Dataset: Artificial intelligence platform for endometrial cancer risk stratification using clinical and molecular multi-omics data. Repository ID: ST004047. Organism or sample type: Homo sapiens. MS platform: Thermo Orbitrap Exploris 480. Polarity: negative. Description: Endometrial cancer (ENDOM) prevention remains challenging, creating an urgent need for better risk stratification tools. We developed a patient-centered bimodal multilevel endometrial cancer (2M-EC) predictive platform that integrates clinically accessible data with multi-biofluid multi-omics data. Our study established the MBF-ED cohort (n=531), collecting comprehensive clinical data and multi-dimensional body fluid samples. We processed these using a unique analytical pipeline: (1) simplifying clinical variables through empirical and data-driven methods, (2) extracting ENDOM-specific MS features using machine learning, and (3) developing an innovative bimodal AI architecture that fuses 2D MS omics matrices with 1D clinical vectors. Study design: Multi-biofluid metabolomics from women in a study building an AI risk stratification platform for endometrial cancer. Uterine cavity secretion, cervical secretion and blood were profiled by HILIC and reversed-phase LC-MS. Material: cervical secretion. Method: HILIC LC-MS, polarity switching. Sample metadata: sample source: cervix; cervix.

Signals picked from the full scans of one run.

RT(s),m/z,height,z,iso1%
76,254.034,1.0e6,-,-
76,134.047,8.4e5,-,-
76,151.040,5.2e5,-,-
76,789.511,4.0e5,-,-
76,293.080,2.2e5,-,-
76,171.028,2.1e5,-,-
76,535.124,2.1e5,-,-
76,521.421,1.7e5,-,-
76,149.057,1.3e5,-,-
77,146.966,5.3e5,-,-
77,150.064,3.4e5,-,-
77,116.072,1.9e5,-,-
77,111.930,1.9e5,-,-
77,250.033,1.7e5,-,-
77,353.199,1.6e5,-,-
77,146.046,1.6e5,-,-
77,190.885,1.6e5,-,-
77,191.020,7.1e5,-,-
77,108.997,3.1e5,-,-
77,127.077,2.2e5,-,-
77,862.554,2.1e5,-,-
78,171.066,1.4e6,-,-
78,145.051,4.4e5,-,-
78,160.098,3.5e5,-,-
78,498.171,2.9e5,-,-
78,248.035,2.7e5,-,-
78,186.077,2.1e5,-,-
78,116.934,2.1e5,-,-
78,351.185,2.1e5,-,-
78,82.030,1.2e5,-,-
79,115.921,1.9e6,-,-
79,166.994,1.9e6,-,-
79,275.166,1.6e6,1,22
79,113.024,9.8e5,-,-
79,277.123,6.3e5,-,-
79,231.064,5.7e5,-,-
79,208.029,4.7e5,-,-
79,500.468,2.7e5,-,-
79,96.977,1.9e5,-,-
79,381.242,1.8e5,-,-
79,744.559,1.6e5,-,-
79,222.044,1.5e5,-,-
79,232.999,1.4e5,-,-
79,241.119,1.3e5,-,-
79,127.003,1.2e5,-,-
79,519.150,3.9e5,-,-
79,183.992,1.9e5,-,-
79,834.528,1.4e5,-,-
79,206.033,1.4e5,-,-
80,172.106,6.1e5,-,-
80,360.137,4.2e5,-,-
80,252.019,2.5e5,-,-
80,343.086,2.3e5,-,-
80,188.072,1.9e5,-,-
81,717.456,4.3e5,-,-
81,298.156,2.6e5,-,-
81,848.581,2.4e5,-,-
81,249.077,9.7e5,-,-
81,223.111,8.1e5,-,-
81,193.085,3.2e5,-,-
81,483.152,2.6e5,-,-
81,116.934,2.3e5,-,-
81,249.018,1.5e5,-,-
82,240.124,1.6e5,-,-
83,103.004,7.3e5,-,-
83,193.029,3.0e5,-,-
83,233.043,2.9e5,-,-
83,744.525,2.9e5,-,-
83,123.975,2.7e5,-,-
83,116.934,2.3e5,-,-
83,309.074,2.2e5,-,-
83,155.083,1.9e5,-,-
84,184.001,4.0e5,-,-
84,268.007,3.9e5,-,-
84,215.023,3.5e5,-,-
84,296.082,3.0e5,-,-
85,133.014,6.5e5,-,-
85,317.039,3.4e5,-,-
85,126.929,3.3e5,-,-
85,176.072,1.7e5,-,-
85,99.009,2.0e6,-,-
85,774.544,1.8e6,1,49
85,419.259,1.6e6,1,29
85,772.529,9.7e5,1,56
85,824.581,8.0e5,1,68
85,265.048,6.0e5,-,-
85,241.083,5.0e5,-,-
85,498.290,4.8e5,-,-
85,327.049,3.8e5,-,-
85,256.192,3.1e5,-,-
85,253.106,3.1e5,-,-
85,878.628,3.0e5,-,-
85,204.045,2.9e5,-,-
85,484.365,1.9e5,-,-
85,107.050,1.8e5,-,-
85,220.028,1.4e5,-,-
86,203.033,1.9e6,1,17
86,139.040,1.3e6,-,-
86,777.563,5.7e5,-,-
86,162.020,5.2e5,-,-
86,166.015,4.3e5,-,-
86,187.098,4.2e5,-,-
86,215.002,4.0e5,-,-
86,316.147,3.1e5,-,-
86,399.252,3.1e5,-,-
86,148.049,3.0e5,-,-
86,389.049,2.9e5,-,-
86,760.525,2.5e5,-,-
86,313.165,2.3e5,-,-
86,880.643,2.3e5,-,-
86,193.051,2.2e5,-,-
86,323.019,1.9e5,-,-
86,427.283,1.8e5,-,-
86,213.514,1.6e5,-,-
87,121.972,1.9e6,-,-
87,154.948,9.1e5,-,-
87,187.134,5.9e5,-,-
87,256.961,4.8e5,-,-
87,138.031,4.0e5,-,-
87,421.227,3.2e5,-,-
87,140.010,2.8e5,-,-
87,126.020,2.7e5,-,-
87,254.140,2.7e5,-,-
87,166.051,2.6e5,-,-
87,276.943,2.6e5,-,-
87,263.107,2.5e5,-,-
87,234.044,2.5e5,-,-
87,225.056,2.3e5,-,-
87,215.093,2.2e5,-,-
87,890.590,1.9e5,-,-
87,213.186,1.9e5,-,-
87,127.051,1.8e5,-,-
87,881.519,1.7e5,-,-
87,362.240,1.6e5,-,-
87,492.310,1.6e5,-,-
87,135.971,8.8e5,-,-
87,204.088,6.5e5,-,-
87,101.934,5.1e5,-,-
87,136.040,4.5e5,-,-
87,265.033,4.2e5,-,-
87,154.037,3.6e5,-,-
87,443.172,3.2e5,-,-
87,118.918,3.0e5,-,-
87,176.929,2.9e5,-,-
87,192.083,2.9e5,-,-
87,762.539,2.8e5,-,-
87,177.041,2.5e5,-,-
87,125.025,2.5e5,-,-
87,190.051,2.5e5,-,-
87,127.015,2.2e5,-,-
87,160.912,2.1e5,-,-
87,315.254,2.0e5,-,-
87,311.223,1.9e5,-,-
87,220.109,1.9e5,-,-
88,172.958,1.7e6,-,-
88,119.050,1.4e6,-,-
88,72.993,9.7e5,-,-
88,241.574,7.0e5,-,-
88,135.045,6.4e5,-,-
88,111.031,6.3e5,-,-
88,114.020,5.9e5,-,-
88,196.994,5.7e5,-,-
88,254.907,5.2e5,-,-
88,149.047,4.1e5,-,-
88,321.208,3.2e5,-,-
88,167.002,3.2e5,-,-
88,169.087,3.2e5,-,-
88,579.339,3.1e5,-,-
88,399.269,3.0e5,-,-
88,349.180,3.0e5,-,-
88,127.040,3.0e5,-,-
88,242.070,2.5e5,-,-
88,336.910,2.2e5,-,-
88,185.046,2.1e5,-,-
88,273.150,2.1e5,-,-
88,173.958,2.0e5,-,-
88,292.892,2.0e5,-,-
88,185.082,1.9e5,-,-
88,114.937,1.7e5,-,-
89,270.208,1.7e6,1,18
89,180.016,1.5e6,-,-
89,179.035,1.1e6,-,-
89,130.944,1.1e6,-,-
89,776.559,9.6e5,-,-
89,234.064,5.3e5,-,-
89,194.940,3.5e5,-,-
89,761.483,3.3e5,-,-
89,254.961,3.0e5,-,-
89,858.522,3.0e5,-,-
89,314.928,3.0e5,-,-
89,131.035,2.9e5,-,-
89,326.198,2.6e5,-,-
89,164.035,2.5e5,-,-
89,139.051,2.4e5,-,-
89,139.015,2.4e5,-,-
89,308.187,2.3e5,-,-
89,144.030,2.2e5,-,-
89,185.155,2.1e5,-,-
89,213.113,2.1e5,-,-
89,124.040,1.8e5,-,-
89,78.919,1.7e6,-,-
89,232.925,1.7e6,-,-
89,113.024,1.6e6,-,-
89,852.613,1.2e6,-,-
89,236.105,1.1e6,-,-
89,221.155,9.0e5,-,-
89,199.134,6.5e5,-,-
89,528.273,5.8e5,-,-
89,213.012,5.7e5,-,-
89,892.606,4.8e5,1,60
89,145.087,4.8e5,-,-
89,779.578,4.6e5,-,-
89,289.145,4.5e5,-,-
89,220.147,4.5e5,-,-
89,595.495,4.1e5,1,43
89,113.036,4.0e5,-,-
89,116.035,3.6e5,-,-
89,539.432,3.2e5,-,-
89,240.124,3.2e5,-,-
89,833.543,3.1e5,-,-
89,294.180,2.7e5,-,-
89,250.145,2.6e5,-,-
89,105.019,2.6e5,-,-
89,234.922,2.5e5,-,-
89,832.547,2.5e5,-,-
89,828.516,2.5e5,-,-
89,804.591,2.4e5,-,-
89,519.406,2.3e5,-,-
89,552.274,2.2e5,-,-
89,178.018,2.2e5,-,-
89,224.166,2.0e5,-,-
89,200.174,2.0e5,-,-
89,186.077,1.9e5,-,-
89,139.026,1.8e5,-,-
89,219.176,1.6e5,-,-
90,201.113,1.6e6,1,16
90,134.047,1.2e6,-,-
90,121.032,8.6e5,-,-
90,103.040,6.8e5,-,-
90,307.228,6.5e5,-,-
90,86.025,5.3e5,-,-
90,795.574,3.7e5,-,-
90,157.051,3.1e5,-,-
90,269.139,2.9e5,-,-
90,158.976,2.8e5,-,-
90,88.040,2.5e5,-,-
90,299.161,2.1e5,-,-
90,131.074,2.0e5,-,-
90,223.020,2.0e5,-,-
90,136.892,1.9e5,-,-
90,221.031,1.7e5,-,-
91,180.034,1.6e6,-,-
91,112.015,1.3e6,-,-
91,74.025,5.6e5,-,-
91,850.597,4.4e5,1,66
91,159.103,3.6e5,-,-
91,130.015,3.1e5,-,-
91,142.087,3.1e5,-,-
91,121.035,2.8e5,-,-
91,281.240,2.6e5,-,-
91,113.061,2.6e5,-,-
91,93.973,2.6e5,-,-
91,830.531,2.4e5,-,-
91,226.120,2.3e5,-,-
91,298.024,2.3e5,-,-
91,192.034,2.3e5,-,-
91,489.358,2.2e5,-,-
91,157.087,1.2e6,-,-
91,128.035,7.3e5,-,-
91,134.895,7.0e5,-,-
91,194.906,2.7e5,-,-
91,178.984,2.3e5,-,-
91,417.226,2.1e5,-,-
91,128.010,1.8e5,-,-
92,868.608,1.5e6,1,59
92,866.591,1.2e6,1,64
92,778.575,9.2e5,-,-
92,794.571,8.8e5,-,-
92,853.616,7.0e5,1,79
92,792.554,6.4e5,1,40
92,162.077,4.1e5,-,-
92,736.529,3.8e5,1,50
92,147.030,3.7e5,-,-
92,594.482,3.2e5,-,-
92,138.020,2.9e5,-,-
92,95.980,2.8e5,-,-
92,98.939,2.6e5,-,-
92,577.483,2.4e5,-,-
92,862.554,2.4e5,-,-
93,124.007,1.1e6,-,-
93,98.025,8.5e5,-,-
93,804.516,4.3e5,-,-
93,119.971,2.7e5,-,-
93,80.280,2.3e5,-,-
93,220.101,2.0e5,-,-
93,165.042,4.1e5,-,-
93,182.972,2.8e5,-,-
93,211.098,2.6e5,-,-
93,137.941,2.3e5,-,-
93,545.421,2.2e5,-,-
93,256.998,1.9e5,-,-
93,201.150,1.9e5,-,-
93,208.029,1.7e5,-,-
94,464.279,2.7e5,-,-
95,124.007,1.5e6,-,-
95,195.066,1.2e6,-,-
95,791.544,5.5e5,-,-
95,236.096,4.9e5,-,-
95,780.589,3.7e5,-,-
95,221.067,3.4e5,-,-
95,139.983,2.5e5,-,-
95,305.023,2.2e5,-,-
95,491.374,2.0e5,-,-
95,161.009,2.0e5,-,-
95,299.077,1.6e5,-,-
95,720.498,8.3e5,1,43
95,188.072,4.2e5,-,-
95,161.046,3.9e5,-,-
95,342.229,2.9e5,-,-
95,227.042,2.6e5,-,-
95,184.037,2.5e5,-,-
95,137.036,1.7e5,-,-
96,864.576,1.3e6,1,56
96,173.009,6.1e5,-,-
96,243.056,3.9e5,-,-
96,112.040,3.1e5,-,-
96,176.984,2.5e5,-,-
96,615.461,2.4e5,-,-
96,498.290,2.0e5,-,-
96,244.182,1.9e5,-,-
96,155.046,1.9e5,-,-
97,790.540,9.5e5,-,-
97,85.066,7.8e5,-,-
97,141.924,4.4e5,-,-
97,805.513,2.9e5,-,-
97,199.098,2.4e5,-,-
97,177.034,2.4e5,-,-
97,94.977,2.1e5,-,-
97,781.595,1.9e5,-,-
97,231.088,1.7e5,-,-
97,206.024,1.5e6,-,-
97,752.558,1.3e6,1,43
97,211.000,2.8e5,-,-
97,123.020,2.0e5,-,-
97,213.514,1.9e5,-,-
97,529.277,1.8e5,-,-
98,826.597,1.0e6,1,59
98,167.046,2.1e5,-,-
98,237.109,1.3e5,-,-
99,227.067,5.3e5,-,-
99,247.072,4.2e5,-,-
99,767.543,1.0e6,-,-
99,142.051,4.3e5,-,-
99,278.045,3.5e5,-,-
99,450.323,2.4e5,-,-
99,484.344,2.3e5,-,-
99,896.602,2.1e5,-,-
99,184.020,2.1e5,-,-
99,280.068,2.1e5,-,-
99,167.010,2.0e5,-,-
99,121.992,2.0e5,-,-
99,230.067,1.9e5,-,-
99,892.569,1.6e5,-,-
99,855.590,1.5e5,-,-
99,122.036,1.4e5,-,-
100,84.009,6.2e5,-,-
100,193.029,2.2e5,-,-
100,119.982,2.1e5,-,-
100,856.645,1.8e5,-,-
100,215.023,1.5e5,-,-
100,197.007,1.1e6,-,-
100,132.075,1.1e6,-,-
100,231.028,9.0e5,-,-
100,868.566,4.6e5,1,55
100,788.525,2.9e5,-,-
100,275.090,2.7e5,-,-
100,446.336,2.7e5,-,-
100,365.231,2.6e5,-,-
100,871.627,2.2e5,-,-
100,922.579,2.1e5,-,-
100,467.315,1.8e5,-,-
100,228.124,1.4e5,-,-
100,507.293,1.2e5,-,-
101,766.539,2.2e6,-,-
101,389.092,3.6e5,-,-
101,233.043,1.9e5,-,-
102,171.986,5.6e5,-,-
102,143.035,2.9e5,-,-
102,275.054,2.9e5,-,-
102,843.549,2.2e5,-,-
102,263.144,1.3e5,-,-
102,726.545,1.5e6,1,43
102,724.527,1.4e6,-,-
102,87.011,1.2e6,-,-
102,183.016,4.7e5,-,-
102,870.623,4.0e5,-,-
102,902.592,2.4e5,-,-
102,86.000,2.0e5,-,-
102,347.075,1.9e5,-,-
102,123.934,1.8e5,-,-
